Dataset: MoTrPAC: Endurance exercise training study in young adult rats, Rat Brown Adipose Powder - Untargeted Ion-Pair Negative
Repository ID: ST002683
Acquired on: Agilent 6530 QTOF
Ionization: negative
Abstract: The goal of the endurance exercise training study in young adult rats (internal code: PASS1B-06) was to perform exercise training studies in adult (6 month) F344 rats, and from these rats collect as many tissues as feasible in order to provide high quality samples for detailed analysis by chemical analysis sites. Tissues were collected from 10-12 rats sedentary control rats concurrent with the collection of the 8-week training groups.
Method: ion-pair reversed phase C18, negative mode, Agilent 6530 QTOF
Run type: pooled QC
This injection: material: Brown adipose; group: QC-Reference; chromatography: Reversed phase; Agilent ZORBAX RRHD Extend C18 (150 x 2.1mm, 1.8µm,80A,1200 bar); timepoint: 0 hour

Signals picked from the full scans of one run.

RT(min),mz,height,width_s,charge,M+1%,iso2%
4.39,386.987,2.9e3,7,-,-,-
4.39,124.008,2.3e3,12,-,-,-
4.42,266.946,7.2e3,11,-,-,-
4.44,364.965,3.1e3,9,-,-,-
4.46,344.981,1.9e3,8,-,-,-
4.47,166.013,2.9e3,8,-,-,-
4.47,380.959,2.4e3,10,-,-,-
4.47,446.967,2.1e3,9,-,-,-
4.47,396.975,1.9e3,31,-,-,-
4.47,610.904,1.9e3,12,-,-,-
4.49,335.049,5.9e3,8,-,-,-
4.49,342.984,3.9e3,9,-,-,-
4.49,300.953,3.9e3,8,-,-,-
4.49,325.011,3.4e3,9,-,-,-
4.49,462.961,2.0e3,9,-,-,-
4.51,373.025,2.4e3,8,-,-,-
4.51,389.021,1.9e3,7,-,-,-
4.51,322.935,1.9e3,9,-,-,-
4.52,298.957,2.4e3,11,-,-,-
4.52,472.967,1.9e3,29,-,-,-
4.54,656.954,1.9e3,26,-,-,-
4.55,365.135,3.2e3,8,-,-,-
4.55,394.964,2.4e3,16,-,-,-
4.55,448.918,2.3e3,15,-,-,-
4.57,463.013,3.9e3,12,-,-,-
4.57,456.996,3.6e3,30,-,-,-
4.57,471.942,2.2e3,10,-,-,-
4.57,445.815,1.9e3,16,-,-,-
4.59,504.999,2.2e3,21,-,-,-
4.59,573.961,2.2e3,16,-,-,-
4.60,556.970,4.7e3,26,-,-,-
4.60,234.865,2.7e3,10,-,-,-
4.60,296.899,2.4e3,18,-,-,-
4.60,558.967,2.2e3,24,-,-,-
4.60,510.934,2.0e3,18,-,-,-
4.60,523.908,1.9e3,15,-,-,-
4.62,611.924,2.7e3,78,-,-,-
4.62,531.981,2.4e3,49,-,-,-
4.62,638.971,2.2e3,26,-,-,-
4.62,607.903,2.1e3,44,-,-,-
4.64,352.948,2.5e3,12,-,-,-
4.64,687.911,2.1e3,64,-,-,-
4.64,396.878,2.0e3,19,-,-,-
4.64,592.940,1.9e3,27,-,-,-
4.65,550.888,2.5e3,12,-,-,-
4.65,390.858,2.0e3,29,-,-,-
4.65,552.884,1.9e3,18,-,-,-
4.70,280.012,2.6e3,7,-,-,-
4.70,103.921,2.1e3,15,-,-,-
4.72,337.025,6.3e3,8,-,-,-
4.72,404.064,6.2e3,9,-,-,-
4.72,159.940,3.8e3,43,-,-,-
4.72,509.121,3.6e3,7,-,-,-
4.72,331.091,3.4e3,8,-,-,-
4.72,486.067,3.2e3,9,-,-,-
4.72,337.928,3.0e3,7,-,-,-
4.72,413.094,2.7e3,10,-,-,-
4.72,527.093,2.6e3,5,-,-,-
4.72,360.163,2.6e3,6,-,-,-
4.72,609.099,2.3e3,4,-,-,-
4.72,506.034,2.1e3,4,-,-,-
4.72,582.016,2.1e3,8,-,-,-
4.72,586.042,2.0e3,9,-,-,-
4.72,583.030,1.9e3,7,-,-,-
4.74,246.075,6.8e3,9,-,-,-
4.74,340.033,4.8e3,9,-,-,-
4.74,422.037,4.6e3,10,1,31,54
4.74,351.132,4.5e3,6,-,-,-
4.74,442.083,4.2e3,5,-,-,-
4.74,173.102,3.9e3,7,-,-,-
4.74,504.040,3.9e3,9,-,-,-
4.74,427.119,3.7e3,7,-,-,-
4.74,173.962,3.5e3,6,-,-,-
4.74,419.030,3.3e3,9,-,-,-
4.74,338.031,3.3e3,8,-,-,-
4.74,346.056,2.8e3,6,-,-,-
4.74,552.973,2.8e3,8,-,-,-
4.74,482.991,2.6e3,8,-,-,-
4.74,540.006,2.4e3,10,-,-,-
4.74,512.985,2.3e3,7,-,-,-
4.74,436.148,2.3e3,6,-,-,-
4.74,349.065,2.1e3,8,-,-,-
4.74,443.089,2.1e3,5,-,-,-
4.74,662.026,2.0e3,8,-,-,-
4.74,554.969,1.9e3,28,-,-,-
4.74,522.033,1.9e3,8,-,-,-
4.74,485.034,1.9e3,5,-,-,-
4.75,498.020,3.2e3,10,-,-,-
4.75,372.993,2.8e3,9,-,-,-
4.75,501.029,2.8e3,6,-,-,-
4.75,379.976,2.6e3,8,-,-,-
4.75,480.051,2.5e3,10,-,-,-
4.75,537.005,2.3e3,8,-,-,-
4.75,328.078,2.1e3,8,-,-,-
4.75,454.997,2.0e3,9,-,-,-
4.75,446.054,1.9e3,9,-,-,-
4.75,461.015,1.9e3,6,-,-,-
4.77,580.024,2.4e3,11,-,-,-
4.77,377.937,2.2e3,10,-,-,-
4.77,631.958,2.0e3,35,-,-,-
4.79,632.954,2.0e3,26,-,-,-
4.79,650.931,1.9e3,23,-,-,-
4.85,532.923,2.1e3,30,-,-,-
4.87,146.046,2.2e3,7,-,-,-
4.89,244.014,3.5e3,8,-,-,-
4.90,326.017,2.0e3,7,-,-,-
4.90,494.944,1.9e3,6,-,-,-
4.97,410.939,3.7e3,48,-,-,-
5.00,368.922,2.8e3,64,-,-,-
5.00,525.899,2.4e3,60,-,-,-
5.02,605.035,5.1e3,11,1,43,-
5.02,529.924,5.0e3,79,-,-,-
5.04,286.060,3.0e3,10,-,-,-
5.04,476.963,2.7e3,31,-,-,-
5.04,494.936,2.4e3,31,-,-,-
5.04,371.889,2.1e3,14,-,-,-
5.04,610.908,2.0e3,13,-,-,-
5.05,428.026,3.9e3,9,-,-,-
5.05,638.974,1.9e3,23,-,-,-
5.05,573.969,1.9e3,4,-,-,-
5.05,652.921,1.9e3,11,-,-,-
5.07,569.103,3.5e3,10,-,-,-
5.07,292.992,2.5e3,84,-,-,-
5.07,534.925,2.2e3,49,-,-,-
5.10,447.922,5.2e3,81,-,-,-
5.10,516.955,4.7e3,32,-,-,-
5.10,498.984,4.0e3,77,-,-,-
5.10,605.909,2.8e3,34,-,-,-
5.12,349.939,2.7e3,86,-,-,-
5.12,390.859,2.4e3,32,-,-,-
5.12,225.925,1.9e3,35,-,-,-
5.14,598.957,2.8e3,35,-,-,-
5.14,445.815,1.9e3,49,-,-,-
5.15,558.962,2.1e3,22,-,-,-
5.15,432.950,2.1e3,24,-,-,-
5.15,307.931,1.9e3,53,-,-,-
5.17,370.922,2.3e3,55,-,-,-
5.17,527.912,2.0e3,28,-,-,-
5.20,586.934,2.7e3,52,-,-,-
5.20,469.042,2.2e3,10,-,-,-
5.20,499.975,1.9e3,13,-,-,-
5.22,525.004,4.0e3,10,-,-,-
5.22,526.008,2.5e3,9,-,-,-
5.24,448.065,3.5e3,11,-,-,-
5.24,449.918,3.0e3,27,-,-,-
5.24,545.027,2.7e3,13,-,-,-
5.24,618.921,2.3e3,15,-,-,-
5.24,451.949,2.2e3,25,-,-,-
5.24,371.885,2.1e3,25,-,-,-
5.25,447.062,6.8e3,8,-,-,-
5.25,274.105,5.5e3,6,-,-,-
5.25,504.999,2.4e3,48,-,-,-
5.25,230.870,2.1e3,37,-,-,-
5.25,482.983,2.0e3,47,-,-,-
5.27,381.009,6.4e3,58,-,-,-
5.27,318.976,3.5e3,35,-,-,-
5.27,471.937,2.0e3,56,-,-,-
5.27,489.909,1.9e3,54,-,-,-
5.27,393.965,1.9e3,27,-,-,-
5.27,176.988,1.9e3,55,-,-,-
5.29,416.980,3.4e3,57,-,-,-
5.29,413.983,2.7e3,50,-,-,-
5.29,227.921,2.5e3,39,-,-,-
5.29,592.940,2.2e3,25,-,-,-
5.30,267.935,7.4e3,91,-,-,-
5.30,450.920,2.2e3,28,-,-,-
5.32,434.951,4.1e3,59,-,-,-
5.32,422.998,4.0e3,60,-,-,-
5.32,195.051,3.0e3,7,-,-,-
5.32,331.981,2.9e3,54,-,-,-
5.32,445.920,1.9e3,14,-,-,-
5.34,518.951,2.1e3,47,-,-,-
5.34,448.920,2.1e3,21,-,-,-
5.35,367.915,3.9e3,45,-,-,-
5.35,394.961,2.9e3,59,-,-,-
5.35,531.977,2.6e3,16,-,-,-
5.35,543.019,2.0e3,7,-,-,-
5.35,587.936,2.0e3,82,-,-,-
5.37,507.926,2.3e3,19,-,-,-
5.39,340.994,5.6e3,33,-,-,-
5.39,435.965,4.4e3,81,-,-,-
5.39,511.951,3.9e3,78,-,-,-
5.39,463.016,3.1e3,20,-,-,-
5.39,467.035,3.1e3,9,-,-,-
5.39,497.983,2.8e3,45,-,-,-
5.39,593.951,2.6e3,55,-,-,-
5.39,352.948,2.3e3,51,-,-,-
5.39,510.934,2.3e3,47,-,-,-
5.39,533.952,2.2e3,58,-,-,-
5.39,580.986,2.2e3,44,-,-,-
5.39,571.910,2.1e3,33,-,-,-
5.39,544.976,2.0e3,12,-,-,-
5.39,534.932,1.9e3,11,-,-,-
5.40,347.946,6.2e3,68,-,-,-
5.40,474.968,5.3e3,68,-,-,-
5.40,363.921,3.4e3,53,-,-,-
5.40,455.994,3.4e3,70,-,-,-
5.40,289.882,3.4e3,71,-,-,-
5.40,305.023,2.5e3,79,-,-,-
5.40,431.943,2.5e3,50,-,-,-
